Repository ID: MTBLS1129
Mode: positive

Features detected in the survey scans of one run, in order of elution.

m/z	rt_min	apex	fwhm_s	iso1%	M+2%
594.793	2.93	5.2e3	2	-	-
331.652	2.93	4.0e3	2	-	-
549.697	2.93	3.8e3	2	54	-
583.807	2.93	2.7e4	2	61	-
471.010	2.93	8.3e3	2	48	-
564.317	2.93	7.5e3	2	65	-
526.759	2.93	4.0e3	2	-	-
532.617	2.94	6.0e3	1	89	-
506.758	2.94	5.8e3	2	35	-
506.516	2.94	4.6e3	2	-	-
147.036	2.94	4.4e3	17	-	-
626.143	2.94	4.0e3	3	-	-
613.775	2.94	5.1e3	3	59	-
613.283	2.95	4.7e3	2	-	-
671.813	2.95	2.1e4	2	72	-
460.860	2.95	1.2e4	2	72	-
599.843	2.95	8.6e3	2	68	-
655.084	2.95	7.3e3	2	45	-
346.149	2.95	6.4e3	2	-	-
655.336	2.95	6.1e3	2	-	-
654.826	2.95	5.4e3	3	33	-
524.470	2.95	4.2e3	2	-	-
598.352	2.95	4.1e3	2	-	-
690.784	2.95	4.0e3	2	80	-
524.071	2.95	3.9e3	2	-	-
442.539	2.95	3.8e3	2	85	-
345.899	2.96	8.9e3	2	30	-
126.997	2.96	4.0e3	3	-	-
272.933	2.97	6.6e3	7	-	-
257.979	2.97	4.6e3	2	-	-
725.349	2.97	4.1e3	2	103	-
544.519	2.97	8.1e3	2	-	-
544.269	2.97	6.1e3	2	26	-
564.357	2.98	1.1e4	2	29	-
603.352	2.98	6.9e3	3	36	-
569.314	2.98	6.7e3	2	-	-
199.190	2.98	4.3e3	5	-	-
522.202	2.98	6.0e3	2	29	-
459.230	2.99	1.3e4	2	73	-
832.679	2.99	7.1e3	3	59	-
374.227	2.99	4.9e3	2	27	-
851.944	2.99	4.5e3	2	-	-
666.551	3.00	2.9e4	3	-	-
666.748	3.00	2.0e4	2	-	-
666.148	3.00	1.8e4	2	29	-
459.480	3.00	1.5e4	2	-	-
555.458	3.00	1.4e4	3	60	-
555.629	3.00	1.4e4	2	-	-
666.950	3.00	1.1e4	3	-	-
555.288	3.00	7.1e3	2	-	-
405.524	3.00	6.3e3	3	75	-
611.974	3.00	6.1e3	2	-	-
555.957	3.00	4.7e3	3	-	-
265.223	3.00	9.3e3	2	-	-
183.185	3.00	4.1e3	2	-	-
177.953	3.01	5.9e3	30	-	-
188.919	3.02	1.4e4	1	-	-
318.878	3.02	1.2e4	2	-	-
280.100	3.02	1.1e4	2	-	-
120.081	3.02	9.3e3	2	-	-
231.910	3.02	9.2e3	5	-	-
508.027	3.02	1.5e4	2	-	-
507.776	3.02	1.3e4	3	66	-
783.356	3.02	1.3e4	2	150	-
272.936	3.02	7.6e3	5	-	-
676.701	3.02	5.3e3	3	30	-
154.991	3.02	3.9e3	65	-	-
535.556	3.03	8.9e3	3	70	-
126.993	3.03	4.0e3	4	-	-
711.909	3.03	9.9e3	5	74	-
613.334	3.03	4.3e3	2	-	-
608.384	3.04	8.8e3	2	-	-
553.947	3.04	3.9e3	3	105	-
279.092	3.04	7.6e3	11	-	-
478.293	3.05	6.7e3	3	52	-
646.846	3.05	5.9e3	2	78	-
520.271	3.06	2.1e4	2	74	-
533.250	3.06	4.5e3	2	-	-
780.406	3.06	4.4e3	3	31	-
400.192	3.06	4.2e3	3	-	-
539.791	3.06	5.8e3	2	79	-
532.922	3.06	4.5e3	2	-	-
360.213	3.06	4.0e3	2	-	-
462.780	3.07	6.3e3	6	61	-
540.042	3.07	5.8e3	2	-	-
502.774	3.07	4.3e3	2	90	-
408.210	3.07	4.0e3	3	-	-
558.272	3.08	5.8e3	3	84	-
690.342	3.08	3.9e3	2	-	-
491.732	3.08	9.6e3	2	-	-
481.234	3.08	9.4e3	2	-	-
484.244	3.08	4.7e3	2	-	-
817.933	3.08	3.8e3	3	124	-
556.992	3.09	2.1e4	2	96	-
491.937	3.09	9.4e3	1	-	-
736.381	3.09	6.8e3	2	78	-
627.326	3.09	5.4e3	2	127	-
185.023	3.09	3.7e3	5	-	-
491.259	3.09	1.7e4	2	79	-
652.409	3.09	5.2e3	2	35	-
427.484	3.09	4.8e3	2	52	-
569.638	3.09	4.6e3	2	84	-
834.975	3.09	4.2e3	2	48	-
503.902	3.09	4.1e3	2	85	-
326.066	3.10	3.7e3	3	-	-
757.882	3.10	4.4e3	2	-	-
539.633	3.10	4.1e3	2	64	-
388.935	3.10	3.9e3	2	-	-
758.374	3.10	3.8e3	3	-	-
505.592	3.11	1.6e4	2	83	-
522.512	3.11	3.9e3	2	-	-
243.206	3.11	1.4e4	2	-	-
745.313	3.11	1.2e4	2	73	-
484.564	3.11	1.2e4	2	74	-
509.860	3.11	1.1e4	2	77	-
373.163	3.11	8.9e3	3	32	-
491.886	3.11	8.8e3	2	82	-
486.584	3.11	8.0e3	2	89	-
373.415	3.11	7.0e3	2	-	-
737.326	3.11	5.7e3	2	91	-
382.648	3.11	3.8e3	2	-	-
738.324	3.11	3.7e3	2	-	-
614.356	3.12	8.5e3	3	66	-
272.933	3.12	6.9e3	3	-	-
126.994	3.12	3.8e3	4	-	-
506.268	3.12	8.9e3	3	55	-
506.518	3.12	7.6e3	2	-	-
513.814	3.12	6.3e3	3	57	-
326.826	3.13	1.3e4	2	53	-
489.735	3.13	1.1e4	2	52	-
680.362	3.13	7.2e3	3	-	-
940.515	3.13	6.3e3	3	49	-
422.553	3.13	5.8e3	3	78	-
633.321	3.13	4.1e3	3	-	-
481.754	3.13	3.8e3	3	69	-
681.358	3.13	5.8e3	3	29	-
919.898	3.13	3.8e3	2	72	-
681.521	3.14	5.4e3	3	-	-
817.609	3.14	4.5e3	2	-	-
273.166	3.14	1.2e4	4	15	-
713.422	3.14	5.4e3	3	-	-
237.002	3.14	4.9e3	6	-	-
681.682	3.14	4.7e3	2	-	-
713.684	3.15	1.0e4	2	114	-
218.977	3.15	4.0e3	4	-	-
724.346	3.15	3.8e3	2	80	-
239.088	3.16	2.6e4	3	10	-
260.185	3.16	1.8e4	2	-	-
229.142	3.16	1.4e4	5	-	-
217.107	3.16	7.3e3	3	-	-
562.311	3.16	3.8e3	3	-	-
383.168	3.16	4.7e3	2	-	-
460.255	3.16	3.8e3	2	-	-
272.936	3.17	7.0e3	3	-	-
777.420	3.17	5.7e3	4	49	-
394.196	3.17	4.3e3	3	-	-
204.105	3.17	7.5e3	2	-	-
777.934	3.17	4.3e3	4	-	-
241.105	3.18	3.8e3	2	-	-
120.081	3.19	4.2e3	2	-	-
838.200	3.20	4.2e3	3	-	-
838.001	3.21	5.1e3	3	-	-
837.791	3.21	4.1e3	3	-	-
503.787	3.21	6.5e3	2	35	-
503.538	3.21	6.1e3	3	55	-
534.547	3.21	4.1e3	2	-	-
188.070	3.21	3.8e3	4	-	-
257.979	3.22	4.7e3	12	-	-
581.649	3.23	4.5e3	3	126	-
431.708	3.24	8.0e3	2	48	-
689.899	3.24	7.7e3	2	70	-
645.344	3.25	7.5e3	3	109	-
237.002	3.25	4.8e3	3	-	-
626.839	3.25	4.2e3	3	-	-
645.599	3.25	1.0e4	3	40	-
645.338	3.25	7.4e3	3	110	-
177.951	3.25	5.7e3	15	-	-
545.300	3.25	4.0e3	1	67	-
655.083	3.25	3.8e3	2	-	-
272.936	3.26	7.3e3	5	-	-
633.342	3.26	7.0e3	3	55	-
622.349	3.26	1.5e4	2	63	-
682.338	3.26	7.3e3	2	65	-
633.336	3.26	6.3e3	2	62	-
126.996	3.26	4.0e3	3	-	-
168.025	3.26	3.9e3	98	-	-
259.203	3.27	2.0e4	3	15	-
203.064	3.27	9.3e3	4	14	-
427.887	3.27	6.2e3	2	76	-
126.991	3.27	4.1e3	18	-	-
718.028	3.27	4.9e3	2	116	-
255.945	3.28	1.2e4	65	-	-
231.907	3.28	6.2e3	10	-	-
553.783	3.28	5.9e3	2	38	-
553.529	3.28	4.6e3	3	85	-
273.955	3.28	4.2e3	12	-	-
279.096	3.29	7.9e3	4	-	-
631.336	3.29	6.4e3	2	-	-
631.089	3.30	4.8e3	3	108	-
315.077	3.30	4.3e3	2	-	-
